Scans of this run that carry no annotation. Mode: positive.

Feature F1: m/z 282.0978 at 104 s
Mass: 110.0319,111.0386,123.0424,124.0497,125.0533,144.0161,204.0855,221.1152,253.0894,280.1782
I(rel): 40,5,100,67,10,4,6,11,11,5

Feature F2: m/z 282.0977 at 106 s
Mass: 110.0315,123.0414,124.0491,125.0481,137.0486,144.0157,162.0602,204.0869,221.1157,253.0921
I(rel): 50,100,62,5,13,6,5,9,16,15

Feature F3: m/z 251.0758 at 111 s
Mass: 145.0668,168.8954,179.0224,180.0270,192.0308,210.0082,210.0455,211.0481,220.0539,251.0770
I(rel): 8,8,43,10,13,10,100,12,78,42

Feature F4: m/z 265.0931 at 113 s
Mass: 80.9994,122.0340,123.0414,124.0452,173.0679,174.0716,191.1004,220.0673,237.0945,265.0938
I(rel): 10,21,100,8,5,4,7,7,6,8

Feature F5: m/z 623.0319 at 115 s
Mass: 331.9407,393.9608,413.9681,415.9646,455.9803,475.9881,477.9841,540.0033,558.0143,623.0322
I(rel): 9,17,12,13,19,20,36,93,31,100

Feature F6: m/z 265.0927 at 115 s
Mass: 80.9996,122.0342,123.0418,124.0471,173.0634,191.1018,203.1033,219.0952,237.0914,265.0927
I(rel): 7,29,100,8,5,8,8,5,5,12

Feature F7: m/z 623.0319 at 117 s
Mass: 393.9615,413.9684,415.9632,455.9805,475.9877,477.9833,540.0031,541.0046,558.0143,623.0323
I(rel): 19,12,12,19,18,33,87,10,30,100

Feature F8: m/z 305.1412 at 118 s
Mass: 110.0307,121.0242,123.0419,124.0449,137.0514,170.9834,191.0768,221.0059,229.0840,305.1423
I(rel): 10,6,20,11,8,7,7,10,8,100

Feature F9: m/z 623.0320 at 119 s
Mass: 393.9601,413.9675,415.9644,455.9815,475.9877,477.9836,540.0030,541.0058,558.0134,623.0321
I(rel): 18,13,12,16,19,32,83,10,29,100

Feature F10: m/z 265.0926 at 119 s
Mass: 121.0620,122.0318,123.0417,148.0510,152.0755,159.0698,162.0622,174.0729,220.0670,247.1217
I(rel): 8,41,100,7,8,8,9,14,26,8

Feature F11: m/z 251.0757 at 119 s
Mass: 123.0443,179.0229,183.0317,192.0326,203.9126,204.9200,210.0441,211.0497,220.0548,251.0752
I(rel): 11,44,27,25,9,10,100,11,65,80

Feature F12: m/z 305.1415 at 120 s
Mass: 110.0348,123.0415,124.0498,125.0538,149.0263,218.0959,222.1233,286.1639,303.1368,305.1406
I(rel): 12,13,9,6,5,7,6,5,9,100

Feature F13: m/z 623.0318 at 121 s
Mass: 331.9401,393.9615,413.9680,415.9634,455.9809,475.9883,477.9837,540.0031,558.0140,623.0319
I(rel): 11,17,13,12,17,21,32,92,30,100

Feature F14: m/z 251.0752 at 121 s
Mass: 121.0251,152.0072,179.0230,183.0301,192.0322,203.9110,210.0447,211.0494,220.0546,251.0758
I(rel): 5,8,44,14,14,7,100,6,50,64

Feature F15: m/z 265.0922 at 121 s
Mass: 105.0296,122.0338,123.0419,124.0462,126.0032,191.0993,220.0678,237.0958,245.1086,265.0959
I(rel): 8,23,100,10,8,8,13,11,9,11

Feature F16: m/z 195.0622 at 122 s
Mass: 91.0111,95.0095,107.0084,110.0311,132.9240,138.0306,139.0334,150.9369,168.9490,195.0632
I(rel): 20,15,20,29,12,100,13,37,22,23

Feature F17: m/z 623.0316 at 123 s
Mass: 393.9605,413.9678,415.9634,455.9813,475.9880,477.9837,540.0026,541.0063,558.0143,623.0320
I(rel): 19,12,12,17,18,35,86,11,32,100

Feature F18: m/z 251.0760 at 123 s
Mass: 123.0421,165.0182,179.0220,183.0303,192.0335,210.0445,211.0448,220.0548,221.0604,251.0760
I(rel): 6,6,39,13,25,100,10,55,7,55

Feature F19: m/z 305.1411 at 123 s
Mass: 107.0075,110.0321,123.0411,124.0494,184.0460,216.1142,257.0855,303.1275,303.1615,305.1417
I(rel): 4,11,8,8,3,4,3,4,6,100

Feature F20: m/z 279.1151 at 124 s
Mass: 110.0305,122.0337,123.0419,124.0496,137.0455,147.0587,148.0618,161.0646,221.1125,253.0911
I(rel): 15,5,39,16,9,100,15,4,4,7

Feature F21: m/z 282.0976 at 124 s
Mass: 110.0314,122.0334,123.0419,124.0492,137.0467,144.0146,148.0638,204.0867,221.1164,253.0925
I(rel): 50,6,100,61,12,7,5,8,18,22

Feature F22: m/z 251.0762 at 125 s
Mass: 165.0191,179.0226,183.0302,192.0325,210.0450,211.0467,220.0537,221.0538,234.0469,251.0759
I(rel): 5,41,20,20,100,9,70,7,5,90

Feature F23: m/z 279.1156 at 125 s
Mass: 110.0324,122.0315,123.0416,124.0500,137.0479,144.0127,147.0589,148.0616,221.1143,253.0927
I(rel): 16,6,45,19,4,5,100,10,3,7

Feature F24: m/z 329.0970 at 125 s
Mass: 110.0315,122.0338,123.0416,137.0505,144.0130,191.1040,221.1149,253.0908,316.0735,329.0960
I(rel): 41,45,100,15,18,18,14,42,16,30

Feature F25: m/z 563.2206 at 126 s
Mass: 110.0310,122.0331,123.0424,124.0493,249.1166,253.0903,263.0775,264.0857,265.0919,563.2178
I(rel): 28,30,100,77,14,18,14,18,30,37

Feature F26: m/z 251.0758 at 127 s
Mass: 152.0078,179.0222,180.0305,183.0309,192.0306,210.0448,212.0420,220.0537,221.0572,251.0753
I(rel): 5,41,7,19,13,100,4,63,6,59

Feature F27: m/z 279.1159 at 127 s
Mass: 110.0317,123.0415,124.0491,137.0468,144.0143,145.0427,147.0581,148.0629,204.0860,221.1145
I(rel): 14,27,15,3,3,3,100,10,3,2

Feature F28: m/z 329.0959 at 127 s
Mass: 110.0306,122.0337,123.0415,124.0495,137.0476,139.0633,191.1026,253.0911,281.0870,329.0974
I(rel): 47,41,100,27,20,18,16,25,17,26

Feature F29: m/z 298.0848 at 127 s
Mass: 89.0159,110.0313,122.0342,123.0423,124.0494,133.0504,137.0477,144.0133,253.0915,281.0900
I(rel): 26,72,24,100,44,19,19,23,62,87

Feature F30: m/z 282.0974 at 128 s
Mass: 110.0316,123.0417,124.0494,137.0474,144.0142,147.0578,148.0620,204.0862,221.1167,253.0923
I(rel): 53,100,71,10,8,10,11,6,14,18

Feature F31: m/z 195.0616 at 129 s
Mass: 79.0089,83.0144,110.0316,120.0409,123.0056,132.9217,138.0314,139.0313,150.9366,195.0599
I(rel): 3,6,23,3,12,4,100,4,8,32

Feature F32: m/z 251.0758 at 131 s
Mass: 152.0075,179.0226,180.0278,183.0304,192.0321,210.0451,211.0472,220.0544,221.0579,251.0757
I(rel): 4,41,5,15,18,100,8,63,6,65

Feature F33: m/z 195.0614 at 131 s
Mass: 83.0157,95.0080,105.0088,110.0316,123.0050,138.0310,139.0358,147.0462,150.9355,195.0610
I(rel): 5,6,6,20,11,100,5,5,12,24

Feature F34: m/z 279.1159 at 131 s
Mass: 110.0318,122.0325,123.0421,124.0496,137.0469,144.0146,147.0580,204.0872,221.1162,253.0917
I(rel): 56,8,100,52,15,14,33,8,7,11

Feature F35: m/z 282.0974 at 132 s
Mass: 110.0315,122.0335,123.0418,124.0493,125.0515,137.0473,144.0140,204.0883,221.1154,253.0915
I(rel): 43,4,100,63,4,15,7,6,14,19

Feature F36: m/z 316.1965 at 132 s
Mass: 102.0504,110.0320,115.0005,123.0410,123.0792,128.0701,132.0089,253.0918,281.0885,316.1947
I(rel): 100,20,15,20,32,12,19,13,17,13

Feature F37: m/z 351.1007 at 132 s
Mass: 110.0321,122.0341,123.0406,124.0503,139.0626,167.0619,218.0802,219.0909,253.0920,349.1702
I(rel): 4,30,19,4,9,6,18,5,7,100

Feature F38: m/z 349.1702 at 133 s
Mass: 110.0309,122.0341,123.0412,128.0357,139.0640,218.0802,253.0889,347.1535,347.1925,349.1708
I(rel): 4,17,16,3,4,14,3,11,4,100

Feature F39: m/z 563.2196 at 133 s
Mass: 110.0306,122.0328,123.0422,124.0503,221.1189,253.0939,263.0761,264.0840,265.0918,563.2239
I(rel): 50,41,88,100,29,28,18,17,15,53

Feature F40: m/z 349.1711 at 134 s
Mass: 110.0328,122.0337,123.0414,142.0515,172.0290,233.0205,317.1039,347.1553,347.1884,349.1709
I(rel): 3,12,12,2,2,2,2,9,4,100

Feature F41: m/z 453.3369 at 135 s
Mass: 100.0701,182.1259,209.1400,210.1244,226.1694,326.2666,336.2145,435.3258,451.2091,453.3373
I(rel): 21,19,41,59,21,17,15,37,27,100

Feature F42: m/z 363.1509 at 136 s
Mass: 110.0320,122.0335,123.0417,124.0460,128.0338,305.1410,306.1443,347.1519,361.1673,363.1515
I(rel): 2,2,3,1,3,35,4,2,1,100

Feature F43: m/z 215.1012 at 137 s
Mass: 120.0077,132.9242,133.9694,140.0151,150.9338,167.0331,169.0564,170.0670,185.0435,186.0496
I(rel): 22,15,20,32,17,27,20,15,100,21

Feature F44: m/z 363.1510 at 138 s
Mass: 122.0339,123.0420,124.0464,128.0346,167.0624,170.0510,305.1417,306.1450,361.1723,363.1512
I(rel): 4,8,1,6,2,2,48,6,3,100

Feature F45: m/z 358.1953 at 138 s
Mass: 86.9999,89.0161,102.9981,122.0326,123.0435,128.0333,133.0502,175.0671,177.0835,356.2061
I(rel): 18,31,100,13,16,24,29,12,18,12

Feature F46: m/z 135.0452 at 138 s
Mass: 76.9918,79.0078,91.0112,95.0061,105.0034,107.0091,108.0121,115.0153,120.0182,135.0456
I(rel): 8,6,15,21,19,100,9,7,12,10

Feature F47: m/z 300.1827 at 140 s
Mass: 81.0240,84.0352,99.0032,102.0497,123.0415,123.0798,128.0348,145.0158,202.0819,216.0986
I(rel): 24,27,28,81,27,56,54,46,100,61

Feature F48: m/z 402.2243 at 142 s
Mass: 86.9995,89.0150,102.9983,110.0313,122.0337,123.0421,131.0350,133.0511,400.2048,402.2186
I(rel): 33,43,100,22,51,38,25,57,28,38

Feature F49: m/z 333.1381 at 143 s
Mass: 123.0425,211.0618,244.0442,275.1279,316.0734,316.1751,317.0756,331.0976,331.1558,333.1388
I(rel): 6,8,15,24,23,8,6,100,6,67

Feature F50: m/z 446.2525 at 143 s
Mass: 86.9999,89.0160,102.9980,122.0338,123.0418,133.0504,139.0635,167.0619,177.0834,207.0225
I(rel): 15,18,67,100,43,26,41,12,12,12

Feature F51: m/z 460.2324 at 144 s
Mass: 87.0003,89.0156,102.9980,122.0339,123.0407,131.0349,133.0503,139.0639,147.0315,249.1128
I(rel): 11,24,100,37,11,10,23,10,13,11

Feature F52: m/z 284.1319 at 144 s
Mass: 95.0435,110.0317,123.0422,124.0488,145.0681,148.0442,160.0433,162.0236,178.0581,202.0834
I(rel): 18,60,100,66,18,20,27,19,28,18

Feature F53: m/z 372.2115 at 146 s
Mass: 89.0165,102.9982,103.0345,122.0340,123.0412,133.0505,182.1250,210.1251,285.0908,313.0849
I(rel): 17,47,29,19,14,16,37,43,26,100

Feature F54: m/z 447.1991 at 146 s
Mass: 122.0339,123.0412,139.0632,167.0615,197.0380,207.0216,219.1005,225.0352,281.1039,447.1996
I(rel): 93,42,36,12,10,12,10,7,13,100

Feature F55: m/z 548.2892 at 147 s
Mass: 86.9994,89.0157,102.9982,122.0341,131.0353,133.0504,147.0318,177.0840,191.0644,495.2362
I(rel): 11,18,100,7,7,28,18,6,7,11

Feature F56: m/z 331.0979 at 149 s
Mass: 211.0621,243.0379,244.0455,245.0481,272.0781,285.0894,315.0654,316.0729,317.0758,331.0976
I(rel): 7,5,18,3,2,4,3,31,6,100

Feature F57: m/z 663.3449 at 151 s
Mass: 89.0152,102.9982,128.0351,131.0353,133.0505,147.0316,177.0832,207.0988,331.1145,447.1986
I(rel): 16,100,7,9,25,16,11,8,25,25

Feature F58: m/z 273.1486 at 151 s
Mass: 102.0130,116.0319,135.0452,185.0578,200.0813,213.0541,214.1564,228.0781,246.0937,273.1489
I(rel): 5,18,6,7,6,9,8,8,4,100

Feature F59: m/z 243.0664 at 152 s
Mass: 130.0292,145.0424,170.0422,172.0575,173.0616,198.0399,200.0561,216.0524,217.0553,243.0663
I(rel): 10,20,31,100,11,72,13,78,10,46

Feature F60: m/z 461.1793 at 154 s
Mass: 89.0161,102.9975,122.0333,123.0418,133.0507,177.0847,391.1867,391.2170,458.1567,461.1788
I(rel): 100,75,91,29,93,34,70,52,32,31

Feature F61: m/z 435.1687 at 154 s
Mass: 93.0118,102.9978,106.0254,132.0089,133.0124,150.0223,225.0789,269.0731,325.1042,417.1558
I(rel): 10,7,10,100,9,12,9,7,9,7

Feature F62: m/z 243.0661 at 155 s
Mass: 130.0287,145.0423,170.0414,172.0575,173.0599,198.0401,199.0428,200.0554,216.0529,243.0666
I(rel): 12,21,25,100,8,65,7,12,72,43

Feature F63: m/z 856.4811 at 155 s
Mass: 89.0156,102.9980,131.0340,133.0502,147.0322,177.0848,191.0648,207.0986,235.0959,856.4847
I(rel): 10,100,11,26,24,15,19,9,17,24

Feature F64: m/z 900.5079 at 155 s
Mass: 102.9980,131.0343,133.0504,147.0322,163.0659,177.0844,191.0644,235.0954,279.1246,900.5113
I(rel): 100,11,33,33,11,17,18,21,10,32

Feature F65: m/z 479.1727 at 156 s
Mass: 110.0316,123.0418,124.0496,125.0540,221.1159,253.0917,254.0980,281.0890,477.2250,479.1739
I(rel): 48,100,100,10,27,28,10,10,11,23

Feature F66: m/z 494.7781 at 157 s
Mass: 86.9996,89.0166,102.9979,122.0355,123.0423,128.0349,133.0508,177.0831,492.1995,492.2461
I(rel): 15,33,100,18,17,19,35,21,21,17

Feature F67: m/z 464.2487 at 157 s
Mass: 102.9982,123.0424,133.0507,391.2207,392.2220,405.2378,461.2279,462.2194,462.2664,464.2488
I(rel): 16,15,14,100,13,15,13,12,17,60

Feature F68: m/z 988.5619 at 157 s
Mass: 102.9985,103.0348,133.0513,147.0349,175.0660,177.0863,235.0962,323.1547,373.1294,988.5640
I(rel): 100,14,22,21,18,20,29,24,18,40

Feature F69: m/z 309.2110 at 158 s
Mass: 93.0268,105.0290,119.0464,131.0491,135.0466,145.0674,159.0494,246.0359,277.0569,278.0618
I(rel): 29,26,31,33,25,32,28,58,100,27

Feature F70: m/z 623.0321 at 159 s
Mass: 393.9613,413.9688,415.9645,455.9823,475.9873,477.9842,540.0036,541.0062,558.0136,623.0327
I(rel): 17,11,11,15,20,32,84,10,29,100

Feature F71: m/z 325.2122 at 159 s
Mass: 84.0359,86.0519,91.0112,107.0456,133.0649,135.0457,145.0676,149.0629,159.0847,233.1437
I(rel): 26,49,100,22,17,19,20,20,17,100

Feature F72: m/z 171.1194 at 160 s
Mass: 71.9966,83.0403,89.0267,95.0413,104.0103,111.0051,115.0145,141.0326,155.0264,171.1187
I(rel): 100,22,44,9,10,11,13,11,9,29

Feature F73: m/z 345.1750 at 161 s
Mass: 119.0477,131.0484,133.0663,135.0459,145.0679,271.1336,273.1492,274.1524,343.1604,345.1756
I(rel): 7,5,7,6,6,14,100,12,10,60

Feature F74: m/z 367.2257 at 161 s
Mass: 105.0290,117.0169,119.0478,123.0434,133.0649,149.0640,161.0650,176.1151,190.0589,365.1806
I(rel): 42,31,34,53,32,47,33,41,100,31

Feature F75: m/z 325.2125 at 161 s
Mass: 84.0356,86.0520,91.0107,92.0146,112.0353,148.0776,159.0867,233.1428,234.1463,325.2136
I(rel): 16,34,86,5,4,4,3,100,13,12

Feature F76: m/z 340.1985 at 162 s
Mass: 104.0300,132.0300,160.0295,167.1127,228.0633,236.1065,266.1205,284.1324,322.1873,340.1988
I(rel): 24,31,56,29,34,61,51,45,23,100

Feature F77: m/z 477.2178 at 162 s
Mass: 117.0524,132.0083,133.0128,135.0670,150.0215,225.0795,269.0742,405.2365,406.2390,475.2481
I(rel): 12,100,13,15,17,13,14,81,16,22

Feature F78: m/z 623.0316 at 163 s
Mass: 393.9597,413.9661,415.9640,455.9805,475.9874,477.9839,540.0026,541.0051,558.0155,623.0321
I(rel): 16,11,10,16,16,35,92,10,27,100

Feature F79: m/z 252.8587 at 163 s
Mass: 93.0023,133.0655,144.9182,146.9174,171.9334,172.9350,173.9318,225.8456,250.8614,252.8595
I(rel): 6,6,15,14,76,5,68,10,35,100

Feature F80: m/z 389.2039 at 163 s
Mass: 119.0476,133.0649,135.0450,143.0521,157.0697,159.0855,161.0654,331.1939,387.1850,389.2053
I(rel): 16,19,18,17,16,24,16,14,23,100

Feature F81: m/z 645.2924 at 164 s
Mass: 278.1726,313.1038,314.1064,341.1010,355.1166,373.1288,374.1318,375.1343
I(rel): 8,19,3,10,2,100,20,3

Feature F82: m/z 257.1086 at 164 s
Mass: 93.0025,123.0426,135.0809,146.9167,173.9314,197.0575,227.8443,229.1101,240.2475,254.8570
I(rel): 6,7,7,28,100,11,10,8,24,62

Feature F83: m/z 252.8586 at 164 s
Mass: 93.0018,144.9179,146.9169,171.9334,172.9361,173.9316,188.0796,225.8464,250.8608,252.8593
I(rel): 5,14,11,68,5,66,7,11,34,100

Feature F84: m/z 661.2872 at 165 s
Mass: 278.1724,313.1040,321.0727,339.0846,340.0888,341.1000,373.1289,374.1325,389.1251,390.1284
I(rel): 12,15,6,32,6,22,100,23,37,8

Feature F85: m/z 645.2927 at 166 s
Mass: 278.1726,279.1761,313.1037,314.1062,341.1004,342.1040,373.1289,374.1322,375.1340
I(rel): 11,2,17,3,9,2,100,22,3

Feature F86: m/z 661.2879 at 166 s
Mass: 117.0170,133.0496,233.1107,278.1727,279.1752,313.1024,339.0836,373.1292,374.1305,389.1252
I(rel): 14,7,9,100,21,8,16,72,16,35

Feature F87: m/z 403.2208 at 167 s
Mass: 128.0336,329.1795,331.1955,332.1984,401.2087,403.2218
I(rel): 2,2,100,18,2,58

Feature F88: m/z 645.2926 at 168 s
Mass: 168.0356,278.1729,313.1039,314.1050,341.1013,373.1288,374.1324,375.1320,643.3210
I(rel): 2,4,14,2,11,100,26,4,2

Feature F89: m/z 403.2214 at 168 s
Mass: 133.0658,149.0631,157.0694,173.1038,203.0805,329.1814,331.1957,332.1987,401.2086,403.2202
I(rel): 4,4,4,4,4,10,100,19,9,58

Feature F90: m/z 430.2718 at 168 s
Mass: 133.0288,161.0655,173.0677,185.0690,187.0831,219.1140,227.1200,245.1329,289.1630,395.2332
I(rel): 31,75,24,24,46,26,28,42,31,100

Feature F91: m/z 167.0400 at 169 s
Mass: 76.9924,95.0065,96.0090,105.0038,105.0293,107.0089,111.0038,120.9920,121.9948,165.0372
I(rel): 15,56,7,38,6,6,13,100,9,8

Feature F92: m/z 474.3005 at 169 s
Mass: 89.0157,133.0290,133.0510,161.0649,187.0841,227.1199,245.1326,289.1627,355.1989,439.2612
I(rel): 36,38,32,100,43,25,71,39,23,72

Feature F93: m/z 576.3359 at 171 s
Mass: 89.0161,102.9980,133.0504,161.0651,205.0968,245.1331,259.1134,277.1629,289.1636,537.3005
I(rel): 28,45,52,100,32,40,33,35,28,64

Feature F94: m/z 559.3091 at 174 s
Mass: 87.0001,102.9982,129.0551,131.0361,133.0287,133.0500,161.0657,173.0661,245.1337,289.1635
I(rel): 25,32,100,22,34,30,60,23,39,36

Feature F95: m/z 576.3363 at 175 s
Mass: 102.9985,131.0346,133.0298,133.0503,161.0647,173.0667,175.0695,245.1320,289.1635,551.2803
I(rel): 96,42,45,59,84,100,65,55,65,95

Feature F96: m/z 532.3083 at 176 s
Mass: 87.0004,102.9983,133.0287,133.0519,161.0651,173.0672,175.0824,245.1341,289.1639,507.2509
I(rel): 55,95,52,52,100,82,68,56,85,74

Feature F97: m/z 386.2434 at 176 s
Mass: 143.0731,161.0653,187.0848,189.0634,212.0948,227.1199,245.1330,289.1627,307.1756,351.2048
I(rel): 100,85,41,36,31,68,72,55,29,72

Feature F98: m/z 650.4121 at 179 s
Mass: 102.9983,133.0503,161.0650,189.0642,227.1207,245.1329,289.1631,290.1656,377.2216,615.3768
I(rel): 46,28,55,22,50,100,93,27,26,22

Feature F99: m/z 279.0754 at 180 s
Mass: 173.0220,183.0074,201.0207,202.0243,219.0333,220.0369,279.0759
I(rel): 9,2,60,6,100,13,79

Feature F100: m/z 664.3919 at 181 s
Mass: 89.0160,121.0277,133.0503,161.0659,165.0607,175.0827,177.0837,231.1515,273.1408,275.1820
I(rel): 57,71,100,41,50,70,41,49,60,62

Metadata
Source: Pseudo-nitzschia multistriata
Acquired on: impact HD
Extract: methanol; C18 solid phase extraction
Material: culture supernatant (exometabolome)
Dataset: Pseudo-nitzschia multistriata
Repository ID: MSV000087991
